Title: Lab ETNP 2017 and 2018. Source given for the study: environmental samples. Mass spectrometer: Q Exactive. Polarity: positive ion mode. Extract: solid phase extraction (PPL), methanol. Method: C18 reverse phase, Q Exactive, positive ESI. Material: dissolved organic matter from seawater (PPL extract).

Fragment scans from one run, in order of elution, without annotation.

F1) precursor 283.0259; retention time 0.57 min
[84.9598,5.18],
[190.9888,9.98],
[200.9730,17.11],
[218.9520,11.68],
[218.9838,100.00],
[232.0155,22.24],
[236.9588,12.43],
[241.9994,6.54],
[260.0102,29.71]

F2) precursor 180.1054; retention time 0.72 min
[78.9845,1.10],
[96.9952,16.30],
[115.0056,1.25],
[120.8784,13.13],
[121.0315,0.61],
[157.0184,1.03],
[161.9400,1.53],
[180.1050,100.00]

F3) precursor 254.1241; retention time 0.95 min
[136.0610,2.85],
[153.0036,6.76],
[171.0140,41.50],
[179.1173,2.00],
[195.0501,5.15],
[195.1114,1.99],
[223.1076,4.72],
[236.1259,0.86],
[254.1222,100.00]

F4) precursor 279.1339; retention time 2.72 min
[109.0650,5.48],
[122.0712,25.95],
[124.0757,15.82],
[149.0233,17.47],
[163.0867,67.45],
[165.1132,20.22],
[173.0963,5.50],
[176.1067,5.94],
[188.1072,5.39],
[216.1020,14.27],
[218.1169,6.26],
[233.1282,16.38],
[234.1131,14.32],
[243.1122,19.51],
[244.0973,6.58],
[261.1232,100.00],
[261.1604,27.01],
[262.1071,20.98]

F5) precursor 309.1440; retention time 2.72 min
[110.0602,3.79],
[124.0758,10.71],
[138.0913,2.75],
[161.0594,4.43],
[175.1119,3.90],
[203.1064,29.37],
[221.0909,3.00],
[230.1170,2.72],
[246.1128,13.11],
[247.1437,3.63],
[263.1389,7.16],
[264.1235,9.19],
[273.1223,8.24],
[274.1073,16.67],
[291.1330,35.64],
[291.1691,10.42],
[292.1190,23.83],
[309.1425,100.00]

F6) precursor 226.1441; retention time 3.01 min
[81.0701,30.13],
[83.0493,4.14],
[98.0965,32.71],
[99.0804,12.76],
[114.0914,4.36],
[116.1071,20.26],
[124.0757,4.30],
[138.0915,4.95],
[164.1438,8.79],
[166.1229,4.36],
[180.1379,15.50],
[183.1123,12.74],
[190.0862,5.82],
[198.1492,100.00],
[208.0961,7.83],
[208.1312,8.84],
[208.1699,5.06],
[226.1408,53.56]

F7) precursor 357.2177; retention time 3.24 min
[97.0761,1.16],
[109.0651,1.54],
[111.0918,1.18],
[133.1014,1.12],
[149.0955,1.16],
[157.1729,0.87],
[209.8904,0.95],
[213.1972,0.92],
[322.1344,1.17],
[340.1418,1.22],
[357.2181,100.00]

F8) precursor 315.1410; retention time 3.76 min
[83.0493,1.28],
[95.0491,1.31],
[110.0833,1.37],
[111.0805,1.17],
[121.1007,1.43],
[123.0805,1.44],
[145.1009,1.63],
[159.0805,1.14],
[159.1154,1.08],
[165.0907,1.54],
[171.1158,1.10],
[187.1113,1.73],
[269.1613,1.17],
[279.1609,1.25],
[297.1210,3.06],
[297.1550,1.55],
[298.1303,1.56],
[315.1395,100.00]

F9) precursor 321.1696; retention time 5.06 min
[105.0699,19.57],
[124.0756,20.14],
[145.1016,19.24],
[157.1015,24.23],
[159.1166,22.71],
[173.0967,20.81],
[187.1121,19.95],
[197.1326,22.52],
[215.1070,18.79],
[215.1427,26.29],
[229.1226,18.76],
[243.1373,22.05],
[257.1527,39.84],
[275.1633,23.10],
[285.1488,47.39],
[303.1256,34.08],
[303.1599,74.85],
[321.1734,100.00]

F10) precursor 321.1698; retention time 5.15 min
[107.0856,15.06],
[145.1006,16.55],
[157.1010,21.77],
[159.1166,17.24],
[171.1165,22.77],
[173.0961,20.28],
[173.1326,17.19],
[175.1122,14.95],
[201.1279,16.53],
[215.1433,20.83],
[243.1381,22.74],
[257.1535,25.22],
[261.1485,24.54],
[275.1642,26.27],
[285.1482,34.08],
[303.1237,19.64],
[303.1600,68.55],
[321.1721,100.00]

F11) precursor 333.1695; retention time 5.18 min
[145.1012,28.19],
[157.1016,21.89],
[159.1168,23.41],
[161.0961,26.17],
[173.0964,23.55],
[185.0960,22.31],
[199.1119,28.16],
[213.1272,22.47],
[227.1433,38.02],
[255.1383,24.47],
[269.1182,26.08],
[269.1535,60.84],
[273.1488,30.01],
[287.1308,22.75],
[287.1652,42.64],
[297.1485,52.40],
[315.1256,39.42],
[315.1599,100.00]

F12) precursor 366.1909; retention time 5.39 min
[95.0492,12.50],
[183.1168,12.03],
[239.1423,14.56],
[243.1371,12.74],
[257.1546,21.34],
[267.1384,22.46],
[285.1478,39.89],
[303.1227,19.86],
[303.1594,34.47],
[313.1431,47.92],
[313.1787,12.90],
[331.1172,18.12],
[331.1533,100.00],
[348.1461,15.62],
[348.1833,22.78],
[349.1269,27.20],
[349.1650,97.12],
[366.1941,68.36]

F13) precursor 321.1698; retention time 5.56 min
[119.0855,19.34],
[157.1012,24.58],
[159.0815,17.59],
[159.1170,21.36],
[171.1171,26.93],
[173.0968,17.81],
[187.1116,17.32],
[215.1433,23.61],
[229.1228,18.74],
[239.1426,20.02],
[243.1379,20.72],
[257.1534,46.90],
[261.1469,17.60],
[275.1635,26.44],
[285.1483,51.61],
[303.1241,20.47],
[303.1598,72.36],
[321.1722,100.00]

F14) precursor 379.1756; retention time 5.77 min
[107.0856,13.07],
[109.0647,14.99],
[119.0855,13.99],
[161.0963,13.79],
[185.1326,13.48],
[241.1218,13.27],
[255.1384,17.80],
[269.1535,13.21],
[273.1484,14.39],
[297.1490,21.66],
[315.1597,29.17],
[333.1703,16.88],
[343.1549,27.10],
[343.1908,14.38],
[361.1648,52.64],
[361.2030,13.72],
[362.1651,15.65],
[379.1725,100.00]

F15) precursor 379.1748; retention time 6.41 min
[119.0854,14.14],
[121.1012,13.15],
[123.0804,12.96],
[145.1011,16.69],
[191.1061,12.23],
[217.1230,12.62],
[255.1367,12.07],
[269.1536,12.16],
[271.1686,16.72],
[315.1590,31.18],
[333.1675,26.15],
[343.1534,28.44],
[343.1922,13.61],
[344.1562,13.12],
[361.1632,45.46],
[361.2040,13.50],
[362.1653,21.96],
[379.1701,100.00]

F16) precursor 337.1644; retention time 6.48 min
[107.0857,24.38],
[121.1011,26.73],
[145.1010,31.25],
[157.1015,24.39],
[159.1169,25.32],
[171.1172,26.73],
[185.1322,24.44],
[227.1433,26.88],
[231.1381,25.34],
[245.1529,31.23],
[255.1374,31.79],
[273.1484,72.75],
[291.1580,37.96],
[301.1432,59.42],
[319.1533,87.79],
[319.1899,33.45],
[320.1562,28.71],
[337.1615,100.00]

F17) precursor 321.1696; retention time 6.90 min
[107.0854,17.38],
[145.1013,15.15],
[159.1168,19.17],
[161.0961,13.11],
[171.1170,14.79],
[173.0964,15.81],
[201.1271,13.13],
[211.1484,15.55],
[215.1435,16.33],
[229.1585,16.53],
[243.1371,16.27],
[257.1537,40.48],
[261.1479,21.92],
[275.1638,33.28],
[285.1479,27.69],
[303.1585,62.74],
[303.1953,15.48],
[321.1666,100.00]

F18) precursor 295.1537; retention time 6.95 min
[107.0856,24.78],
[111.0441,30.08],
[119.0855,33.96],
[121.1012,74.17],
[133.1012,24.48],
[145.1013,37.70],
[161.1326,28.86],
[173.0960,24.95],
[175.1117,28.76],
[189.1276,42.90],
[191.1066,32.10],
[207.1379,29.54],
[213.1277,43.90],
[231.1383,84.72],
[249.1471,42.19],
[259.1330,69.48],
[277.1434,100.00],
[295.1572,56.35]

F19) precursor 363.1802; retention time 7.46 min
[107.0857,7.98],
[119.0857,8.13],
[121.1010,8.64],
[157.1014,19.54],
[159.1163,8.72],
[185.1322,8.15],
[199.0968,16.71],
[243.1379,14.89],
[257.1539,18.30],
[271.1694,14.67],
[285.1486,20.23],
[299.1635,29.03],
[317.1755,27.32],
[327.1587,18.10],
[327.1945,10.11],
[345.1695,49.27],
[345.2072,17.50],
[363.1776,100.00]

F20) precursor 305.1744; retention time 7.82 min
[119.0854,14.93],
[125.0960,20.06],
[145.1008,15.03],
[147.0803,12.02],
[157.1010,12.95],
[159.1173,27.78],
[161.0960,18.99],
[161.1319,11.36],
[163.0757,12.27],
[171.1170,13.82],
[173.1329,15.87],
[199.1481,16.66],
[241.1590,12.62],
[245.1530,22.71],
[259.1694,32.86],
[269.1539,18.48],
[287.1636,64.65],
[305.1729,100.00]

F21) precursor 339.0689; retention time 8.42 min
[84.9598,91.02],
[102.9702,15.53],
[120.9808,4.60],
[270.0469,5.47],
[286.0417,2.33],
[288.0572,38.92],
[298.0411,20.83],
[306.0678,13.11],
[316.0523,100.00],
[334.0627,15.88],
[339.0675,2.95]

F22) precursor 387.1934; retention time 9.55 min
[83.0493,12.19],
[101.0597,4.89],
[175.0155,64.94],
[227.0468,3.85],
[231.0781,9.27],
[275.0677,16.87],
[331.1303,100.00],
[387.1918,12.71]

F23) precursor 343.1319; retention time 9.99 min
[88.0756,2.05],
[282.2789,100.00],
[326.3051,15.22],
[343.1316,24.33]

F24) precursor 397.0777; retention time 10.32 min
[89.0598,0.89],
[107.0859,0.90],
[109.1013,1.04],
[111.0807,0.91],
[133.1014,0.89],
[137.0963,0.92],
[175.1476,1.19],
[177.1288,0.95],
[220.1765,0.87],
[238.1879,1.16],
[256.2138,0.93],
[274.2243,2.73],
[292.2360,3.54],
[302.2218,2.28],
[319.2278,0.93],
[320.2306,11.38],
[379.3145,22.01],
[397.0780,100.00]

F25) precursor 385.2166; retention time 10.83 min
[95.0858,3.30],
[105.0336,19.57],
[109.1014,4.72],
[133.0648,10.62],
[151.0944,2.32],
[240.1194,2.11],
[281.0800,2.29],
[310.3104,2.47],
[317.2076,4.66],
[324.2892,4.52],
[324.3262,100.00],
[385.2172,38.94]

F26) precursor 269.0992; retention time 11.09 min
[76.9712,4.75],
[83.0859,4.66],
[84.0636,3.92],
[95.0856,4.61],
[98.9487,4.92],
[213.0373,4.96],
[241.0678,10.31],
[269.0988,100.00]

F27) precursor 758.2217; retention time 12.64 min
[91.0574,30.69],
[149.0450,13.82],
[167.0554,39.40],
[221.0840,3.37],
[225.0423,15.55],
[239.0954,24.11],
[281.0508,11.23],
[285.0089,8.00],
[299.0612,100.00],
[342.9986,2.94],
[344.9768,15.83],
[355.0697,10.46],
[359.0284,37.82],
[415.0369,9.14],
[418.9989,3.31],
[429.0875,9.25],
[503.1078,3.70],
[561.4370,2.90]

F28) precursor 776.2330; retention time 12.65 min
[91.0574,70.61],
[149.0447,18.12],
[167.0554,36.84],
[223.0634,26.51],
[225.0431,41.04],
[227.0409,8.87],
[239.0950,26.68],
[240.0953,9.48],
[241.0925,14.11],
[268.9782,11.15],
[281.0523,10.33],
[285.0093,63.23],
[299.0613,96.48],
[355.0701,100.00],
[359.0286,64.11],
[371.1003,32.06],
[373.0805,10.18],
[429.0884,25.02]

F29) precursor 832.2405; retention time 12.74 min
[91.0574,72.51],
[149.0448,15.61],
[167.0555,43.26],
[221.0843,22.85],
[225.0434,24.48],
[239.0947,58.50],
[268.9789,8.21],
[281.0514,11.55],
[285.0097,33.76],
[299.0614,89.26],
[303.0192,9.19],
[344.9763,12.85],
[355.0699,100.00],
[359.0284,23.72],
[373.0807,15.34],
[415.0371,14.01],
[418.9951,10.72],
[429.0870,9.63]

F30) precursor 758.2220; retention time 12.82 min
[91.0574,34.67],
[149.0449,17.24],
[167.0555,34.06],
[221.0843,8.44],
[225.0431,18.80],
[239.0949,23.03],
[281.0505,10.30],
[283.0294,4.92],
[285.0092,10.16],
[299.0612,100.00],
[341.0167,2.67],
[342.9975,3.17],
[344.9763,16.35],
[355.0702,14.59],
[359.0286,37.70],
[415.0370,11.37],
[429.0887,10.78],
[503.1082,5.53]
